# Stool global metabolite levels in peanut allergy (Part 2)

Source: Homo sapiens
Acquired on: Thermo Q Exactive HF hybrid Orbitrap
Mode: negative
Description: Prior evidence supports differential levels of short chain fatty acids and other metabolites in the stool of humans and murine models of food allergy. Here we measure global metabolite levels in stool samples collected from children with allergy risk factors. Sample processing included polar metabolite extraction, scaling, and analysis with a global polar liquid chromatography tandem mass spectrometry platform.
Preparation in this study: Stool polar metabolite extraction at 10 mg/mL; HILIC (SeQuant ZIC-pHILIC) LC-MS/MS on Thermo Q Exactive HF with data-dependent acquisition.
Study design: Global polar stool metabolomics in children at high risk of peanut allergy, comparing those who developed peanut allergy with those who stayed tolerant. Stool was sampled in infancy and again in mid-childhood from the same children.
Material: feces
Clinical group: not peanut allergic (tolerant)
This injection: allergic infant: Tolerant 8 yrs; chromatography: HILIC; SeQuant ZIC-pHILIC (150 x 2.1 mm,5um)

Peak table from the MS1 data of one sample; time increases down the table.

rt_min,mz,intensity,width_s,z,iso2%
9.56,226.0718,4.0e4,15,-,-
9.56,255.0872,3.7e4,53,-,-
9.56,275.1248,3.6e4,15,-,-
9.56,165.0189,3.5e4,13,-,-
9.59,257.1142,1.3e5,15,-,-
9.59,96.9687,7.2e4,23,-,-
9.59,202.0481,5.6e4,17,-,-
9.59,184.0611,5.5e4,24,-,-
9.59,344.0986,3.6e4,30,-,-
9.61,260.1139,6.4e4,16,-,-
9.61,270.0981,6.2e4,17,-,-
9.61,108.0493,3.9e4,6,-,-
9.64,122.0239,8.7e4,12,-,-
9.64,121.0288,8.5e4,12,-,-
9.64,240.0875,7.5e4,17,-,-
9.64,102.0551,5.2e4,19,-,-
9.64,94.9632,3.6e4,23,-,-
9.64,347.1461,3.6e4,21,-,-
9.66,217.1079,2.4e5,13,1,-
9.66,289.1405,7.4e4,36,-,-
9.66,108.0495,6.2e4,8,-,-
9.66,253.1194,5.4e4,20,-,-
9.66,149.0602,4.9e4,16,-,-
9.66,100.0394,4.2e4,25,-,-
9.66,92.0207,3.6e4,29,-,-
9.69,202.0717,2.3e5,17,1,-
9.69,293.0879,1.6e5,49,1,18
9.69,239.1034,1.0e5,14,-,-
9.69,258.0619,9.0e4,14,-,-
9.69,205.0826,8.9e4,28,-,-
9.69,186.0402,4.8e4,24,-,-
9.69,129.0549,4.0e4,9,-,-
9.69,211.0608,3.8e4,45,-,-
9.69,262.0389,3.7e4,20,-,-
9.71,245.1141,1.2e5,45,-,-
9.71,122.0240,8.6e4,8,-,-
9.71,335.0494,8.3e4,11,-,-
9.71,274.0933,6.8e4,18,-,-
9.71,262.0932,5.0e4,24,-,-
9.71,157.0864,4.4e4,24,-,-
9.73,166.0365,6.6e4,18,-,-
9.73,203.0672,3.5e4,32,-,-
9.76,196.0722,7.3e4,17,-,-
9.76,173.0564,3.8e4,23,-,-
9.78,132.0659,1.1e5,14,-,-
9.78,387.1410,6.7e4,17,-,-
9.78,92.0207,4.3e4,14,-,-
9.80,187.0607,1.1e5,23,-,-
9.80,227.0558,9.4e4,27,-,-
9.80,115.0756,9.4e4,30,-,-
9.80,144.0660,6.0e4,23,-,-
9.80,291.0722,5.9e4,33,-,-
9.80,157.0866,5.1e4,23,-,-
9.80,260.0775,5.1e4,24,-,-
9.80,299.0882,4.5e4,15,-,-
9.80,147.0293,4.2e4,18,-,-
9.82,171.0658,1.0e5,20,-,-
9.82,398.1303,8.6e4,14,-,-
9.82,170.0453,5.0e4,18,-,-
9.82,129.0549,4.5e4,12,-,-
9.82,244.0829,4.4e4,15,-,-
9.82,195.0505,4.3e4,18,-,-
9.82,163.0610,3.7e4,14,-,-
9.84,119.0235,1.0e5,12,-,-
9.84,159.0293,9.0e4,18,-,-
9.84,290.0705,7.2e4,13,-,-
9.84,144.0297,6.9e4,14,-,-
9.84,100.0395,5.1e4,14,-,-
9.84,271.1300,5.0e4,28,-,-
9.84,243.0985,4.6e4,28,-,-
9.84,225.0401,4.5e4,18,-,-
9.84,315.1813,4.1e4,26,-,-
9.84,142.0504,3.8e4,37,-,-
9.86,101.0234,1.3e5,29,-,-
9.86,196.0612,8.9e4,13,-,-
9.86,119.0341,6.3e4,24,-,-
9.86,221.0453,5.3e4,11,-,-
9.86,128.0346,4.7e4,23,-,-
9.86,96.9764,4.0e4,33,-,-
9.86,144.5308,3.7e4,11,-,-
9.89,222.0980,1.1e5,16,-,-
9.89,207.0506,1.1e5,45,-,-
9.89,163.0243,1.0e5,19,-,-
9.89,258.1822,7.1e4,17,-,-
9.89,182.0453,4.0e4,18,-,-
9.92,209.0453,1.9e5,15,1,-
9.92,201.0764,1.5e5,15,-,-
9.92,245.0431,1.3e5,12,-,-
9.92,258.0982,1.2e5,15,-,-
9.92,113.0236,9.9e4,29,-,-
9.92,85.0284,7.8e4,31,-,-
9.92,335.0983,6.4e4,15,-,-
9.92,145.0499,6.2e4,14,-,-
9.92,233.1027,5.7e4,26,-,-
9.92,294.9915,5.2e4,12,-,-
9.92,129.0550,5.1e4,20,-,-
9.92,169.0500,4.7e4,15,-,-
9.92,149.0602,4.2e4,12,-,-
9.92,316.1513,4.2e4,20,-,-
9.92,159.0770,4.1e4,13,-,-
9.92,158.0818,3.9e4,17,-,-
9.92,220.0611,3.8e4,15,-,-
9.94,71.0127,1.1e5,24,-,-
9.94,157.0501,9.0e4,16,-,-
9.94,87.0077,6.4e4,34,-,-
9.94,220.0595,4.1e4,14,-,-
9.97,304.1015,7.5e4,17,-,-
9.97,204.0510,6.7e4,17,-,-
9.97,260.1139,5.9e4,19,-,-
9.97,115.0392,4.7e4,39,-,-
9.99,144.1024,1.4e5,17,-,-
9.99,379.2450,6.3e4,12,-,-
9.99,132.5346,6.0e4,11,-,-
9.99,202.0353,5.5e4,25,-,-
9.99,259.1185,4.9e4,18,-,-
9.99,154.9980,4.5e4,28,-,-
9.99,204.1237,4.1e4,15,-,-
9.99,292.1040,3.9e4,31,-,-
9.99,183.0271,3.8e4,14,-,-
10.02,253.0928,1.7e5,30,1,-
10.02,160.0609,1.4e5,12,-,-
10.02,255.0984,1.3e5,12,-,-
10.02,123.9013,1.2e5,21,-,-
10.02,131.0343,8.7e4,58,-,-
10.02,266.0782,8.4e4,14,-,-
10.02,188.0923,7.5e4,14,-,-
10.02,189.0586,7.2e4,14,-,-
10.02,231.0982,6.7e4,17,-,-
10.02,145.0613,5.5e4,15,-,-
10.02,188.0559,5.4e4,14,-,-
10.02,170.0518,5.0e4,12,-,-
10.02,273.1091,4.7e4,21,-,-
10.02,135.0445,4.4e4,15,-,-
10.02,165.0189,4.2e4,23,-,-
10.02,199.1699,4.0e4,27,-,-
10.02,241.0354,3.9e4,11,-,-
10.02,134.9605,3.9e4,23,-,-
10.02,129.0185,3.6e4,12,-,-
10.04,174.0767,1.7e5,20,-,-
10.04,217.1191,8.8e4,17,-,-
10.04,309.0827,6.5e4,44,-,-
10.04,173.0451,6.1e4,23,-,-
10.04,228.0876,5.2e4,15,-,-
10.04,326.0992,4.8e4,17,-,-
10.04,302.0880,4.2e4,19,-,-
10.04,177.0839,4.2e4,18,-,-
10.04,216.0989,4.1e4,11,-,-
10.04,184.0917,3.7e4,23,-,-
10.04,125.8984,3.6e4,11,-,-
10.07,288.0724,1.1e5,17,-,-
10.07,267.0721,1.0e5,24,-,-
10.07,239.0767,8.4e4,17,-,-
10.07,114.0552,6.5e4,18,-,-
10.07,91.0390,4.9e4,23,-,-
10.07,369.1915,4.0e4,30,-,-
10.10,197.0451,1.3e5,22,-,-
10.10,256.0592,1.2e5,15,-,-
10.10,95.9792,6.4e4,49,-,-
10.10,88.0393,6.4e4,28,-,-
10.10,126.0315,5.4e4,11,-,-
10.10,241.1080,4.7e4,17,-,-
10.10,91.0390,3.8e4,15,-,-
10.10,258.0563,3.7e4,15,-,-
10.12,311.0985,1.5e5,18,1,-
10.12,154.0173,9.9e4,14,-,-
10.12,126.0312,5.8e4,11,-,-
10.12,355.1760,5.4e4,20,-,-
10.12,274.0570,5.1e4,17,-,-
10.12,135.0445,4.5e4,19,-,-
10.12,190.0505,4.2e4,17,-,-
10.12,331.0799,4.0e4,15,-,-
10.12,194.0458,4.0e4,18,-,-
10.12,302.1357,4.0e4,23,-,-
10.14,217.0293,4.6e4,16,-,-
10.14,137.9891,4.3e4,15,-,-
10.14,92.0207,4.1e4,19,-,-
10.17,275.0885,4.2e4,58,-,-
10.17,156.0785,3.9e4,22,-,-
10.20,246.0983,1.8e5,13,-,-
10.20,214.0717,1.5e5,35,-,-
10.20,215.0324,1.1e5,15,-,-
10.20,189.0400,1.0e5,16,-,-
10.20,136.8912,7.6e4,10,-,-
10.20,101.0234,7.3e4,12,-,-
10.22,102.0551,1.6e5,17,-,-
10.22,94.0288,1.3e5,18,-,-
10.22,375.1085,1.3e5,13,1,18
10.22,287.0541,7.5e4,16,-,-
10.22,185.0216,7.1e4,16,-,-
10.22,263.0777,5.8e4,15,-,-
10.22,359.0752,5.1e4,17,-,-
10.22,111.0191,4.9e4,46,-,-
10.22,289.1042,3.8e4,19,-,-
10.22,317.1363,3.7e4,21,-,-
10.24,321.0825,1.3e5,15,-,-
10.24,196.0612,9.3e4,12,-,-
10.24,313.1655,8.4e4,19,1,-
10.24,259.0934,7.9e4,14,-,-
10.24,132.8672,6.3e4,14,-,-
10.24,373.1617,4.7e4,23,-,-
